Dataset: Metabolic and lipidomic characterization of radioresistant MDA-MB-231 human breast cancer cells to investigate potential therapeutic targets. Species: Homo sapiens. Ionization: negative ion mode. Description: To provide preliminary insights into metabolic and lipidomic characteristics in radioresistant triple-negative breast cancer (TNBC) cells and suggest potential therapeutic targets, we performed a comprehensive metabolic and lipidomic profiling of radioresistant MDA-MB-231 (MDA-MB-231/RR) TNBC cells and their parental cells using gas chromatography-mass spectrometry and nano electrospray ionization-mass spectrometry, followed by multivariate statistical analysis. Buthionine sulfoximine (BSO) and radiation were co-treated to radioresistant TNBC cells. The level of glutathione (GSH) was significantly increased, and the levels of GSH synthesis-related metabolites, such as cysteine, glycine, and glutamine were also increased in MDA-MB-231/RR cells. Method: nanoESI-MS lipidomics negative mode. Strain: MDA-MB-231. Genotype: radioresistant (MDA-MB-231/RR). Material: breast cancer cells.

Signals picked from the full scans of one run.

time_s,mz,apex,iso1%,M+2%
30,747.7,6.0e3,-,-
30,748.7,5.9e3,-,-
30,509.2,5.4e3,-,-
30,1041.1,3.9e3,-,-
30,722.5,3.7e3,-,-
30,1069.8,3.1e3,-,-
31,580.4,5.2e3,-,-
31,666.4,5.1e3,-,-
31,579.7,4.4e3,-,-
31,1067.7,4.2e3,-,-
31,1090.4,3.1e3,-,-
31,844.4,3.2e3,-,-
31,1056.4,2.8e3,-,-
31,540.4,2.8e3,-,-
31,614.2,6.0e3,60,-
31,887.6,5.9e3,51,-
31,558.3,4.9e3,-,-
31,550.1,4.7e3,-,-
31,632.1,4.6e3,-,-
31,642.0,4.4e3,-,-
31,556.8,4.0e3,-,-
31,560.3,3.9e3,-,-
31,626.2,3.7e3,-,-
31,838.5,3.0e3,-,-
31,830.3,3.0e3,-,-
31,744.7,2.9e3,-,-
31,1014.5,2.8e3,-,-
31,609.1,6.7e3,-,-
31,550.1,4.8e3,-,-
31,590.4,4.4e3,-,-
31,863.6,4.2e3,-,-
31,718.7,6.5e3,-,-
31,606.8,6.2e3,-,-
31,1067.1,4.6e3,-,-
31,1062.4,4.3e3,74,-
31,1068.6,4.3e3,-,-
31,605.0,3.6e3,-,-
31,1064.5,3.5e3,-,-
31,1030.6,3.3e3,81,-
31,536.5,6.3e3,-,-
31,834.6,4.9e3,76,-
31,606.1,4.1e3,-,-
31,1064.3,3.7e3,-,-
31,810.4,3.1e3,-,-
31,883.6,3.0e3,-,-
31,790.4,4.8e3,-,-
31,615.3,3.9e3,-,-
31,774.6,3.4e3,-,-
31,626.2,3.2e3,-,-
32,568.0,6.5e3,51,-
32,1068.0,3.6e3,-,-
32,590.8,3.4e3,-,-
32,811.0,3.2e3,-,-
32,1035.4,2.8e3,-,-
32,590.1,6.0e3,-,-
32,832.9,3.7e3,-,-
32,510.5,2.9e3,-,-
32,549.2,2.8e3,-,-
32,775.4,2.8e3,-,-
32,635.9,2.8e3,-,-
32,886.6,6.5e3,83,-
32,719.6,5.8e3,-,-
32,718.3,4.4e3,-,-
32,775.6,3.7e3,-,-
32,533.9,3.6e3,-,-
32,831.5,3.6e3,-,-
32,838.2,3.5e3,-,-
32,837.5,3.5e3,-,-
32,1089.8,3.0e3,-,-
32,820.5,3.0e3,-,-
32,656.4,3.0e3,-,-
32,509.7,2.8e3,-,-
32,587.5,6.5e3,-,-
32,567.0,5.7e3,-,-
32,790.3,5.2e3,57,-
32,551.4,4.2e3,-,-
32,575.8,3.9e3,-,-
32,623.1,3.0e3,-,-
32,560.6,4.4e3,-,-
32,783.2,4.2e3,-,-
32,606.5,4.2e3,-,-
32,623.2,2.9e3,-,-
32,805.1,2.9e3,-,-
32,1043.6,2.8e3,-,-
32,889.6,2.8e3,72,-
32,757.8,3.8e3,-,-
32,597.6,3.3e3,-,-
32,599.4,2.9e3,-,-
32,533.0,2.8e3,-,-
32,648.1,2.8e3,-,-
32,1069.2,2.8e3,-,-
32,1085.2,2.8e3,75,-
32,612.0,6.8e3,-,-
32,750.5,4.7e3,-,-
32,511.1,4.2e3,43,-
32,630.6,3.9e3,-,-
32,830.8,3.5e3,-,-
32,624.1,3.2e3,-,-
32,582.0,5.7e3,-,-
32,792.5,4.2e3,45,-
32,577.0,3.8e3,-,-
32,1066.3,3.4e3,-,-
32,1039.5,3.0e3,-,-
32,1037.3,3.0e3,-,-
33,566.5,6.7e3,-,-
33,576.1,5.5e3,-,-
33,592.4,4.4e3,-,-
33,1037.7,2.9e3,-,-
33,608.3,7.1e3,-,-
33,611.0,6.5e3,-,-
33,833.4,3.6e3,-,-
33,1041.3,3.6e3,-,-
33,861.6,3.4e3,-,-
33,656.1,3.2e3,-,-
33,641.0,3.0e3,-,-
33,811.1,3.0e3,-,-
33,577.4,3.7e3,-,-
33,632.0,3.5e3,-,-
33,721.5,3.3e3,-,-
33,550.6,3.2e3,-,-
33,836.7,2.8e3,-,-
33,583.0,6.6e3,-,-
33,578.5,5.3e3,-,-
33,567.7,5.2e3,-,-
33,819.4,5.0e3,49,-
33,617.1,4.9e3,-,-
33,538.1,5.2e3,-,-
33,607.8,5.2e3,-,-
33,567.1,5.1e3,-,-
33,639.8,3.6e3,-,-
33,553.3,3.6e3,-,-
33,816.4,3.2e3,-,-
33,605.2,2.9e3,-,-
33,631.5,4.5e3,-,-
33,614.3,4.5e3,-,-
33,558.0,4.0e3,-,-
33,599.6,3.6e3,-,-
33,593.2,3.5e3,-,-
33,888.6,3.2e3,-,-
33,624.2,3.0e3,-,-
33,1038.6,3.0e3,-,-
33,510.1,3.0e3,-,-
33,580.2,5.8e3,-,-
33,666.4,4.4e3,-,-
33,534.3,4.3e3,-,-
33,634.2,3.3e3,-,-
33,606.9,5.8e3,-,-
33,594.9,4.8e3,-,-
33,566.8,4.8e3,-,-
33,537.7,4.4e3,-,-
33,790.8,4.1e3,-,-
33,1062.6,3.2e3,-,-
34,611.8,5.9e3,-,-
34,511.0,4.2e3,-,-
34,1066.3,3.9e3,-,-
34,626.1,3.9e3,-,-
34,638.3,3.3e3,-,-
34,776.5,3.2e3,-,-
34,746.6,3.0e3,-,-
34,1012.6,3.0e3,-,-
34,641.6,2.9e3,-,-
34,1042.9,2.8e3,-,-
34,693.5,2.8e3,56,-
34,819.5,4.7e3,-,-
34,590.4,3.7e3,-,-
34,569.1,3.3e3,-,-
34,775.7,3.2e3,-,-
34,1044.8,3.0e3,-,-
34,602.1,2.8e3,-,-
34,1031.1,2.8e3,-,-
34,536.0,6.7e3,-,-
34,785.1,5.9e3,-,-
34,758.0,5.1e3,-,-
34,784.1,4.5e3,-,-
34,642.0,4.1e3,-,-
34,837.7,3.2e3,-,-
34,539.2,5.6e3,-,-
34,887.8,4.9e3,56,-
34,806.2,3.8e3,-,-
34,1068.4,3.5e3,-,-
34,817.7,3.1e3,-,-
34,792.5,2.9e3,69,-
34,1095.9,2.9e3,78,-
34,1088.9,2.8e3,-,-
34,550.2,4.9e3,-,-
34,614.6,3.7e3,-,-
34,634.9,3.5e3,-,-
34,720.5,3.3e3,-,-
34,635.1,3.0e3,-,-
34,666.2,6.4e3,59,-
34,790.5,6.5e3,-,-
34,748.5,6.5e3,-,-
34,610.9,6.5e3,-,-
34,783.5,3.3e3,-,-
34,591.0,3.0e3,-,-
34,599.1,2.8e3,-,-
34,1088.2,2.8e3,-,-
34,716.7,3.8e3,-,-
34,540.1,3.7e3,-,-
34,746.5,3.3e3,-,-
35,582.6,6.8e3,-,-
35,1066.8,4.9e3,-,-
35,783.3,3.4e3,-,-
35,575.4,3.3e3,-,-
35,569.2,3.1e3,-,-
35,1053.6,2.9e3,-,-
35,552.1,5.0e3,57,-
35,568.6,4.8e3,-,-
35,557.0,4.5e3,-,-
35,630.3,4.1e3,-,-
35,634.2,3.6e3,-,-
35,835.5,5.6e3,42,-
35,748.7,5.5e3,-,-
35,590.1,5.4e3,-,-
35,576.0,5.1e3,-,-
35,834.4,3.8e3,-,-
35,577.0,3.6e3,-,-
35,861.6,3.4e3,-,-
35,836.4,3.3e3,-,-
35,559.0,6.6e3,-,-
35,613.4,3.7e3,-,-
35,784.6,3.5e3,-,-
35,557.2,3.5e3,-,-
35,816.6,3.3e3,-,-
35,834.2,3.0e3,-,-
35,864.0,3.0e3,-,-
35,785.1,5.8e3,-,-
35,758.2,5.4e3,-,-
35,632.3,4.7e3,-,-
35,722.5,3.4e3,-,-
35,832.2,3.2e3,-,-
35,1085.9,2.9e3,-,-
35,865.6,2.8e3,72,-
35,790.3,5.7e3,-,-
35,745.5,2.9e3,-,-
35,1072.7,2.8e3,69,-
35,718.6,6.5e3,-,-
35,539.0,5.8e3,38,-
35,776.5,3.9e3,-,-
35,551.1,3.9e3,-,-
35,1063.1,3.3e3,-,-
35,716.5,2.8e3,-,-
35,808.9,6.3e3,-,-
35,761.3,6.0e3,-,-
35,538.0,4.9e3,-,-
35,579.2,4.8e3,-,-
35,612.8,4.2e3,-,-
35,630.8,4.2e3,-,-
35,773.7,3.6e3,-,-
35,1040.6,3.5e3,-,-
35,637.2,3.2e3,-,-
35,693.6,2.8e3,-,-
36,537.9,5.1e3,-,-
36,615.1,4.7e3,-,-
36,1086.7,2.9e3,-,-
36,629.8,2.8e3,-,-
36,534.7,5.7e3,-,-
36,614.0,5.6e3,-,-
36,784.0,5.1e3,-,-
36,809.1,4.9e3,-,-
36,833.6,4.2e3,-,-
36,1064.7,4.0e3,-,-
36,618.0,3.8e3,49,-
36,1038.5,3.6e3,-,-
36,1058.9,3.3e3,-,-
36,774.5,4.1e3,-,-
36,831.6,3.7e3,-,-
36,1012.5,2.9e3,-,-
36,846.4,2.8e3,-,-
36,886.5,6.5e3,-,-
36,887.6,6.1e3,-,-
36,597.2,4.6e3,-,-
36,593.3,4.5e3,-,-
36,835.8,4.2e3,-,-
36,606.1,3.9e3,-,-
36,721.7,3.2e3,-,-
36,592.2,6.5e3,62,-
36,537.7,6.3e3,-,-
36,818.5,6.0e3,-,-
36,588.0,5.7e3,-,-
36,568.4,5.2e3,-,-
36,1067.4,4.4e3,-,-
36,640.0,4.0e3,-,-
36,1070.5,2.9e3,81,-
36,613.1,4.8e3,-,-
36,834.6,3.9e3,-,-
36,766.5,3.8e3,-,-
36,582.8,6.5e3,-,-
36,538.6,4.5e3,-,-
36,606.3,3.9e3,-,-
36,540.2,3.8e3,-,-
36,569.3,3.6e3,-,-
36,1062.2,3.5e3,-,-
36,626.4,2.9e3,-,-
36,782.2,2.8e3,-,-
37,597.1,5.3e3,-,-
37,592.4,5.1e3,-,-
37,580.2,5.1e3,-,-
37,549.8,3.5e3,-,-
37,557.5,3.3e3,-,-
37,641.0,3.2e3,-,-
37,864.6,2.8e3,-,-
37,816.3,2.9e3,-,-
37,762.2,4.4e3,-,-
37,559.6,4.0e3,-,-
37,766.7,3.8e3,-,-
37,749.4,3.4e3,-,-
37,861.6,3.1e3,-,-
37,1040.2,3.1e3,-,-
37,887.6,6.4e3,30,-
37,666.2,5.8e3,52,-
37,557.1,5.4e3,-,-
37,863.6,4.2e3,-,-
37,643.1,3.1e3,-,-
37,818.6,4.1e3,-,-
37,1066.4,4.0e3,-,-
37,832.0,3.9e3,-,-
37,722.5,3.8e3,-,-
37,1069.0,3.3e3,-,-
37,806.7,5.1e3,-,-
37,805.2,4.7e3,-,-
37,583.3,5.3e3,-,-
37,509.1,5.0e3,-,-
37,613.3,4.5e3,-,-
37,810.1,4.1e3,-,-
37,616.8,4.0e3,-,-
37,569.2,3.8e3,-,-
37,750.6,3.7e3,40,-
37,833.8,3.4e3,-,-
37,644.1,3.3e3,-,-
37,1014.7,3.2e3,64,-
38,616.3,6.5e3,-,-
38,746.6,3.2e3,-,-
38,762.2,3.1e3,-,-
38,719.9,3.0e3,-,-
38,578.0,6.8e3,-,-
38,790.6,5.0e3,62,-
38,783.7,3.8e3,-,-
38,599.2,3.2e3,-,-
38,1030.7,2.9e3,-,-
38,589.2,2.9e3,-,-
38,656.1,2.8e3,-,-
38,595.9,6.6e3,-,-
38,561.8,6.3e3,-,-
38,599.8,4.5e3,-,-
38,762.2,4.1e3,-,-
38,836.5,3.8e3,-,-
38,819.6,3.5e3,64,-
38,776.6,3.2e3,-,-
38,1085.5,2.9e3,-,-
38,833.9,3.8e3,-,-
38,1087.0,3.4e3,-,-
38,1039.4,3.4e3,-,-
38,782.8,3.0e3,-,-
38,1059.1,3.0e3,-,-
38,1036.5,2.8e3,89,-
38,607.4,5.3e3,-,-
38,631.0,4.2e3,-,-
38,1068.1,2.9e3,-,-
38,1070.8,2.8e3,-,-
38,611.2,7.0e3,-,-
38,535.5,6.0e3,-,-
38,590.0,5.5e3,-,-
38,640.0,4.0e3,-,-
38,832.6,3.4e3,-,-
38,510.1,3.3e3,-,-
38,834.1,3.2e3,-,-
38,791.4,3.2e3,-,-
38,636.5,3.0e3,-,-
38,808.5,6.5e3,-,-
38,567.1,5.6e3,-,-
38,747.8,5.2e3,-,-
38,577.6,4.7e3,-,-
38,589.0,4.3e3,-,-
38,615.1,3.8e3,-,-
38,575.6,3.5e3,-,-
38,831.0,2.8e3,-,-
38,719.6,5.0e3,-,-
38,633.9,3.2e3,-,-
39,593.6,6.2e3,-,-
39,592.2,5.8e3,-,-
39,607.4,5.4e3,-,-
39,576.1,5.4e3,-,-
39,764.5,2.8e3,-,-
39,602.0,2.8e3,-,-
39,886.6,6.0e3,-,-
39,612.9,5.7e3,-,-
39,550.0,4.3e3,-,-
39,626.0,3.6e3,-,-
39,589.1,3.5e3,-,-
39,766.4,3.4e3,67,-
39,568.2,6.9e3,-,-
39,612.9,5.8e3,-,-
39,539.3,4.5e3,-,-
39,762.6,3.5e3,-,-
39,642.1,3.3e3,-,-
39,1014.4,3.0e3,-,-
39,597.4,4.6e3,-,-
39,758.3,4.0e3,-,-
39,509.4,3.8e3,-,-
